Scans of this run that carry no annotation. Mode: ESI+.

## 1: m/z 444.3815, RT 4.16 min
m/z (Th)|Rel. Int.
427.357|999
427.294|571
409.403|419
409.382|419
409.342|419
383.997|406
315.181|368
203.112|492
175.923|366
165.101|739

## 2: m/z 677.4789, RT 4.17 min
m/z (Th)|Rel. Int.
677.485|999
624.337|201
617.471|152
617.443|257
563.406|276
550.424|23
411.172|294
319.193|17
299.128|524
285.105|33

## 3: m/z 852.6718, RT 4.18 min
m/z (Th)|Rel. Int.
852.672|128
834.588|22
834.530|22
462.393|999
461.359|51
444.382|492
427.358|50
415.364|28
413.262|26
151.074|29

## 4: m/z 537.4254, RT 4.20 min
m/z (Th)|Rel. Int.
537.420|999
495.345|73
477.336|231
477.317|60
432.358|46
429.365|129
337.211|161
282.056|66
195.033|46
59.063|280

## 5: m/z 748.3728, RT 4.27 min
m/z (Th)|Rel. Int.
748.369|999
731.480|110
730.471|59
542.201|132
486.139|62
391.287|46
341.091|59
221.179|98
220.177|317
219.174|296

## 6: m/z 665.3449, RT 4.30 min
m/z (Th)|Rel. Int.
665.354|999
509.259|42
429.197|103
411.184|38
307.116|80
279.131|52
237.163|336
235.143|44
133.065|175
119.085|167

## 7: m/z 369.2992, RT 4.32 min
m/z (Th)|Rel. Int.
369.299|223
351.260|999
351.237|912
327.071|881
266.979|455
265.012|226
182.960|313
164.953|268
127.041|340
101.062|280

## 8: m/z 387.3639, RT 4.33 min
m/z (Th)|Rel. Int.
370.299|191
370.130|319
351.302|186
345.176|185
341.323|122
328.079|360
327.078|999
266.952|108
107.087|69
59.064|127

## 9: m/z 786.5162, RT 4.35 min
m/z (Th)|Rel. Int.
786.517|999
768.578|23
768.532|39
752.483|31
690.327|30
396.299|34
396.255|39
379.207|33
184.072|180
59.063|63

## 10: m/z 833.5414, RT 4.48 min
m/z (Th)|Rel. Int.
833.545|999
816.524|158
815.521|41
760.456|126
742.440|49
704.386|236
648.331|57
542.284|57
362.177|51
219.173|91

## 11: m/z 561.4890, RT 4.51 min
m/z (Th)|Rel. Int.
561.489|999
543.461|324
543.374|81
534.289|294
507.435|78
501.324|168
436.311|145
321.284|21
307.280|41
293.244|20

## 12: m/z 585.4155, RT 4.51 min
m/z (Th)|Rel. Int.
585.414|999
195.038|621

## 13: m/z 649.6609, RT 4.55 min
m/z (Th)|Rel. Int.
649.652|320
631.461|70
562.395|297
483.192|184
338.344|751
321.309|50
312.349|98
312.336|482
312.322|999
184.074|805

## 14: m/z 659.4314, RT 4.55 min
m/z (Th)|Rel. Int.
659.429|999
657.323|44
599.438|63
149.100|7

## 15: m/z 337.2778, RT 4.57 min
m/z (Th)|Rel. Int.
320.261|999
216.950|274
216.935|548
214.965|818
98.979|370
59.060|143

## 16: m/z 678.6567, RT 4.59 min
m/z (Th)|Rel. Int.
341.354|403
341.095|365
340.346|987
339.344|999
338.341|401
323.319|75
322.319|189
321.314|97
304.307|123
164.156|73

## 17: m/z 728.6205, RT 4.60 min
m/z (Th)|Rel. Int.
728.629|23
391.285|999
279.160|149
261.150|50
167.033|107
149.024|368
113.132|38

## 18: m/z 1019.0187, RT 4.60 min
m/z (Th)|Rel. Int.
1019.023|120
681.684|739
344.351|999
343.347|37

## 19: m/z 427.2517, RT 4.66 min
m/z (Th)|Rel. Int.
427.254|999
306.942|175
279.080|167
194.999|35
179.011|67
179.003|184
178.989|67
164.992|112
149.026|91

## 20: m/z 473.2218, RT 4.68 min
m/z (Th)|Rel. Int.
473.222|336
417.159|999
361.096|129
335.177|34
305.034|71
229.003|54
210.992|39
165.031|56
147.116|59
147.021|139

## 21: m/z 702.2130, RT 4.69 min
m/z (Th)|Rel. Int.
702.214|999
519.149|82
445.120|499
429.092|564
371.103|535
355.072|601
341.020|251
281.052|180
267.005|108
223.064|132

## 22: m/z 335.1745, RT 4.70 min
m/z (Th)|Rel. Int.
335.175|999
283.159|65
274.822|129
271.211|748
228.146|59
215.147|341
149.022|284
57.071|88

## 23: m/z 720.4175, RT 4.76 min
m/z (Th)|Rel. Int.
720.414|999
718.124|34
621.310|165
433.181|18
184.074|140
100.113|160
83.087|31

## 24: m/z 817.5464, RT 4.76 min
m/z (Th)|Rel. Int.
799.558|575
783.575|373
757.226|623
719.278|680
644.308|163
622.307|177
235.167|229
219.174|168
217.160|279
184.073|999

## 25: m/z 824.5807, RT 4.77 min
m/z (Th)|Rel. Int.
824.575|999
806.570|977
764.361|144
764.323|52
722.315|293
720.285|117
704.305|270
638.344|136
621.310|348
184.074|274

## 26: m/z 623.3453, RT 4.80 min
m/z (Th)|Rel. Int.
567.254|749
566.253|237
511.191|999
510.189|522
455.126|231
454.125|220
336.181|129
280.119|145
224.055|129
223.051|150

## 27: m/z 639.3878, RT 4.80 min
m/z (Th)|Rel. Int.
622.313|999
621.311|123
566.252|370
565.249|102
510.189|323
509.185|209
454.127|115
453.123|85
336.182|92
335.178|76

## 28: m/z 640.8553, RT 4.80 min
m/z (Th)|Rel. Int.
623.317|999
622.314|37
567.254|194
566.250|54
511.192|240
510.190|128
455.128|55
454.126|50
336.181|29
223.052|37

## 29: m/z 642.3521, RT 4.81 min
m/z (Th)|Rel. Int.
642.345|112
625.321|999
624.323|133
569.260|131
568.254|66
567.246|27
513.198|136
512.194|135
456.134|66
455.132|31

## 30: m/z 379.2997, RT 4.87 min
m/z (Th)|Rel. Int.
379.301|999
276.983|38
258.964|59
256.966|51
227.147|52
214.955|132
213.127|38
211.114|48
173.096|266
149.023|51

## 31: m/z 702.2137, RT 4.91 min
m/z (Th)|Rel. Int.
702.207|999
445.120|483
429.090|601
371.103|842
355.069|806
341.021|314
297.083|145
281.050|229
223.065|230
184.076|145

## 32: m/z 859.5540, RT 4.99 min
m/z (Th)|Rel. Int.
859.546|143
799.459|93
782.510|999
755.486|54
564.338|131
415.298|67
397.294|65
346.177|65
260.165|47
219.176|34

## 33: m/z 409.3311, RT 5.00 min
m/z (Th)|Rel. Int.
409.327|228
392.293|326
392.276|71
280.161|73
251.176|92
168.039|91
167.034|101
150.026|372
149.024|999
71.087|85

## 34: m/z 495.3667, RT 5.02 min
m/z (Th)|Rel. Int.
495.368|590
419.353|999
413.266|63
373.348|28
363.323|50
293.218|32
177.094|23
169.052|62
153.055|320
125.060|145

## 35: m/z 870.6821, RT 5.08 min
m/z (Th)|Rel. Int.
870.684|71
852.608|48
480.405|56
463.377|60
445.371|92
408.312|50
391.285|999
279.160|70
167.033|52
149.024|151

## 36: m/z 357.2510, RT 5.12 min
m/z (Th)|Rel. Int.
357.253|999
348.247|485
264.274|130
252.135|68
240.032|83
236.241|66
180.953|122
162.946|250
136.932|112
118.919|116

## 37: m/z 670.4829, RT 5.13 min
m/z (Th)|Rel. Int.
653.467|63
653.444|999
519.373|771
501.366|468
385.298|554
367.287|112
239.235|214
135.083|39
119.085|266
95.088|41

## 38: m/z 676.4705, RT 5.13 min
m/z (Th)|Rel. Int.
658.536|24
185.076|145
184.073|999
125.000|30

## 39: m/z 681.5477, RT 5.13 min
m/z (Th)|Rel. Int.
681.553|999
639.321|92
622.482|262
621.324|22
583.254|53
561.349|33
498.487|160
468.474|44
433.161|22
184.075|20

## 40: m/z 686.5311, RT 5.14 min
m/z (Th)|Rel. Int.
686.532|999
675.541|931
656.999|188
638.452|573
514.462|352
492.477|79
474.459|161
428.237|49
184.073|415
167.033|23

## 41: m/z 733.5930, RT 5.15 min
m/z (Th)|Rel. Int.
733.597|137
675.544|999
656.432|25
184.073|351

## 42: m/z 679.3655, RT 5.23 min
m/z (Th)|Rel. Int.
679.363|635
523.671|20
185.075|41
184.073|999
125.001|45
59.064|25

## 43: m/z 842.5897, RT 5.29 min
m/z (Th)|Rel. Int.
842.589|999
839.909|17
824.583|248
808.589|149
806.565|24
754.496|28
742.491|10
662.451|11
524.372|11
184.074|235

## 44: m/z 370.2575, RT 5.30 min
m/z (Th)|Rel. Int.
370.256|999
361.256|380
294.209|57
262.249|66
240.037|58
184.072|22
180.962|133
162.946|296
118.921|103
79.058|22

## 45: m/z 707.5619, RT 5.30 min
m/z (Th)|Rel. Int.
707.567|999
705.283|10
648.538|10
648.516|16
648.492|203
524.564|9
524.526|14
524.500|159
500.472|23
494.495|23

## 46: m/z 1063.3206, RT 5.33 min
m/z (Th)|Rel. Int.
1063.324|999
724.545|135
723.542|275
713.038|22
712.541|25
702.561|205
701.558|407
664.473|34
540.470|23
184.073|76

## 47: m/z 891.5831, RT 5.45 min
m/z (Th)|Rel. Int.
891.578|999
804.559|595
799.504|691
745.522|156
743.441|184
708.531|120
564.351|231
525.281|139
219.174|457
184.076|132

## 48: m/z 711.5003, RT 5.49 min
m/z (Th)|Rel. Int.
652.467|999
528.474|768
506.499|24
184.072|24
146.983|22

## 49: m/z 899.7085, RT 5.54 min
m/z (Th)|Rel. Int.
899.711|303
453.387|271
453.331|999
429.372|59
187.035|40

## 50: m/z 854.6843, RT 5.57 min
m/z (Th)|Rel. Int.
810.495|40
447.384|24
429.373|282
408.311|38
391.284|999
279.160|72
261.147|33
184.073|37
167.034|52
149.023|151

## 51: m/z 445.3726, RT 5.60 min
m/z (Th)|Rel. Int.
445.373|999
428.357|917
400.371|61
400.354|163
307.304|98
204.131|131
203.132|175
185.122|97
151.078|100
121.105|108

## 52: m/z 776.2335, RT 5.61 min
m/z (Th)|Rel. Int.
776.229|999
741.193|154
730.536|269
503.107|134
445.120|237
429.091|161
371.102|373
355.070|385
281.053|123
184.074|138

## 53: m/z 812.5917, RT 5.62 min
m/z (Th)|Rel. Int.
754.537|999
627.521|42
184.074|212

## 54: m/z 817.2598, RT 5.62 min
m/z (Th)|Rel. Int.
817.253|999
790.523|153
730.576|74
730.536|589
542.309|63
220.183|101
219.169|302
184.072|351
59.068|136
59.062|45

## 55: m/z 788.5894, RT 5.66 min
m/z (Th)|Rel. Int.
788.587|382
730.536|999
184.073|195

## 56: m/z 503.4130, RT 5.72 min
m/z (Th)|Rel. Int.
503.406|728
443.355|683
431.351|999
425.346|299
419.360|178
415.347|378
401.340|813
167.070|375
151.071|214
151.046|192

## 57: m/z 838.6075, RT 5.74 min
m/z (Th)|Rel. Int.
838.598|146
780.551|999
778.501|22
578.519|28
184.074|141

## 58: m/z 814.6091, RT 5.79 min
m/z (Th)|Rel. Int.
814.603|202
781.552|209
780.552|313
756.552|999
755.458|37
184.074|259

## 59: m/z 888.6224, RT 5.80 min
m/z (Th)|Rel. Int.
888.629|123
830.620|57
830.571|999
830.421|24
611.540|72
184.074|143

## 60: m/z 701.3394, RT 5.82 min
m/z (Th)|Rel. Int.
184.072|999
59.055|20

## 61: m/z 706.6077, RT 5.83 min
m/z (Th)|Rel. Int.
704.318|24
688.575|46
187.080|50
186.078|367
185.076|438
184.073|999
125.000|25

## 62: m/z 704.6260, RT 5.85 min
m/z (Th)|Rel. Int.
702.314|61
686.566|106
185.076|423
184.073|999
125.000|66
86.098|31

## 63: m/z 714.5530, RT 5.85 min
m/z (Th)|Rel. Int.
704.564|66
703.576|725
685.025|47
666.481|291
573.483|999
542.494|183
502.495|47
280.260|60
185.076|78
184.073|515

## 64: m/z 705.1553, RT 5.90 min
m/z (Th)|Rel. Int.
686.566|30
185.076|180
184.073|999
124.999|40
86.097|23

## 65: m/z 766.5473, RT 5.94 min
m/z (Th)|Rel. Int.
759.555|155
758.556|340
757.559|466
756.554|375
708.544|264
707.537|247
707.460|403
583.461|229
577.516|999
184.074|451

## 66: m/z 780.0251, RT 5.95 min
m/z (Th)|Rel. Int.
759.578|48
759.554|80
758.564|201
757.576|48
757.547|102
756.550|69
720.450|81
596.474|86
185.077|80
184.073|999

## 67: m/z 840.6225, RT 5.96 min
m/z (Th)|Rel. Int.
840.614|233
782.569|999
627.534|30
184.073|150

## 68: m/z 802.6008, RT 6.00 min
m/z (Th)|Rel. Int.
799.968|53
785.556|48
781.560|59
780.549|152
744.551|999
743.458|290
619.467|233
220.179|149
219.174|380
184.073|476

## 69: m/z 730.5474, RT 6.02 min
m/z (Th)|Rel. Int.
728.246|25
712.583|60
185.077|230
184.074|999
125.000|33

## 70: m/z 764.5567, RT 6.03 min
m/z (Th)|Rel. Int.
764.548|999
706.535|17
623.502|547
579.534|18
337.274|40
184.074|165

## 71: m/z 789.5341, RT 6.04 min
m/z (Th)|Rel. Int.
789.546|999
660.915|18
648.508|198
647.502|20
604.541|162
600.512|11
479.329|11
478.318|16
476.320|12
184.074|77

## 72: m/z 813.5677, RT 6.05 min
m/z (Th)|Rel. Int.
628.537|999
627.533|131
342.308|46
341.305|53

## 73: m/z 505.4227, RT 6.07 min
m/z (Th)|Rel. Int.
505.426|891
478.365|112
463.375|231
445.394|199
445.368|999
427.365|310
403.358|396
167.075|66
167.063|111
127.040|155

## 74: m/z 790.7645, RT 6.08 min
m/z (Th)|Rel. Int.
757.553|20
756.539|32
732.549|675
649.518|58
404.388|342
386.374|22
369.351|999
184.072|150

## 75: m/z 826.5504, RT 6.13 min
m/z (Th)|Rel. Int.
826.555|999
785.450|29
697.931|52
627.534|46
623.512|46
551.340|64
550.330|126
479.331|64
478.331|129
184.075|227

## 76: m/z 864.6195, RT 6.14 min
m/z (Th)|Rel. Int.
864.623|136
806.570|999
184.074|126

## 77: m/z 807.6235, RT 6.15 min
m/z (Th)|Rel. Int.
804.978|151
497.341|22
496.339|22
185.076|390
184.074|999
125.000|69
86.098|28

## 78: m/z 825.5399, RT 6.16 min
m/z (Th)|Rel. Int.
825.544|999
807.572|220
806.579|52
766.533|43
697.413|72
642.536|38
623.507|93
550.328|111
478.326|144
184.074|164

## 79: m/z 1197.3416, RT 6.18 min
m/z (Th)|Rel. Int.
1197.333|166
807.572|75
806.568|999
805.552|47
804.553|83
795.570|79
794.569|84
783.570|274
782.570|704
184.074|84

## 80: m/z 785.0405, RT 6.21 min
m/z (Th)|Rel. Int.
782.057|39
186.078|122
185.076|326
184.073|999
125.000|50
86.098|22

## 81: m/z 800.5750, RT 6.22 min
m/z (Th)|Rel. Int.
800.583|999
784.618|25
784.579|111
783.574|520
782.567|483
502.293|33
184.074|330

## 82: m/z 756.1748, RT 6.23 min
m/z (Th)|Rel. Int.
185.078|42
184.073|999

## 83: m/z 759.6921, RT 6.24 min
m/z (Th)|Rel. Int.
757.136|175
576.505|26
497.343|46
496.339|33
185.076|394
184.963|72
184.850|31
184.073|999
125.000|101
86.098|45

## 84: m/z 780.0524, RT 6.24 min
m/z (Th)|Rel. Int.
760.570|188
759.570|999
758.568|980
185.076|54
184.073|659

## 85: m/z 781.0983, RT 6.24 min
m/z (Th)|Rel. Int.
762.575|101
761.578|650
760.574|999
759.572|963
758.569|477
721.476|165
597.483|192
575.489|51
185.076|95
184.073|651

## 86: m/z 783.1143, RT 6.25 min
m/z (Th)|Rel. Int.
780.053|46
496.338|22
184.073|999
125.000|73
86.098|37

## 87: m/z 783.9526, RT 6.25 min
m/z (Th)|Rel. Int.
781.057|110
497.340|26
496.339|21
185.076|358
184.961|26
184.073|999
125.000|93
86.098|35

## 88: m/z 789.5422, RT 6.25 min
m/z (Th)|Rel. Int.
789.541|999
784.581|71
783.570|165
760.567|186
759.576|93
759.535|70
661.413|357
575.516|61
526.322|112
478.325|147

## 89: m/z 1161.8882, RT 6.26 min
m/z (Th)|Rel. Int.
808.593|21
783.571|498
782.569|999
759.568|278
758.566|585
184.073|106

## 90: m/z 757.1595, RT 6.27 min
m/z (Th)|Rel. Int.
478.539|65
185.079|108
184.073|999
125.006|83

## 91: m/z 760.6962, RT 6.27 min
m/z (Th)|Rel. Int.
758.129|100
186.077|235
185.076|515
184.073|999
125.000|51
86.098|24

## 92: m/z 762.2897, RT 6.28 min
m/z (Th)|Rel. Int.
760.584|76
760.557|64
759.563|22
758.575|45
499.351|27
187.079|44
186.079|324
185.076|446
184.073|999
125.000|48

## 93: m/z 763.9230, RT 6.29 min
m/z (Th)|Rel. Int.
623.502|999
579.535|90
354.275|47
188.082|55
187.080|160
186.076|501
185.075|366
184.073|582
125.001|38

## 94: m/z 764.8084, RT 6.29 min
m/z (Th)|Rel. Int.
623.500|999
579.532|158

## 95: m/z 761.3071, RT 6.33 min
m/z (Th)|Rel. Int.
758.567|107
746.567|112
186.077|122
185.076|290
184.073|999
124.999|46
86.098|24

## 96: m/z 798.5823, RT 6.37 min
m/z (Th)|Rel. Int.
798.588|999
794.550|19
784.579|234
770.568|53
759.567|60
758.560|118
579.537|36
186.076|24
185.074|38
184.073|370

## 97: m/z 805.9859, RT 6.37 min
m/z (Th)|Rel. Int.
786.586|35
785.588|975
784.585|999
185.075|38
184.073|540

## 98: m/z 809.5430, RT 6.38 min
m/z (Th)|Rel. Int.
806.987|49
185.076|197
184.073|999
125.000|34

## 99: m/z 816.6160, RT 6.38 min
m/z (Th)|Rel. Int.
808.586|396
807.576|79
806.556|34
758.568|999
675.537|44
631.556|42
526.324|33
504.342|62
478.327|32
184.074|403

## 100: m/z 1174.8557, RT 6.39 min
m/z (Th)|Rel. Int.
1174.848|89
809.587|82
808.577|107
785.584|307
784.582|999
782.565|105
758.568|137
747.563|141
746.565|290
184.073|107

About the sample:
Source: Homo sapiens
Clinical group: metabolic syndrome
Time: visit 1
Material: plasma
Title: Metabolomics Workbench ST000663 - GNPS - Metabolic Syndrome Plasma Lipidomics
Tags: Metabolomics Workbench, ST000663, MS analysis
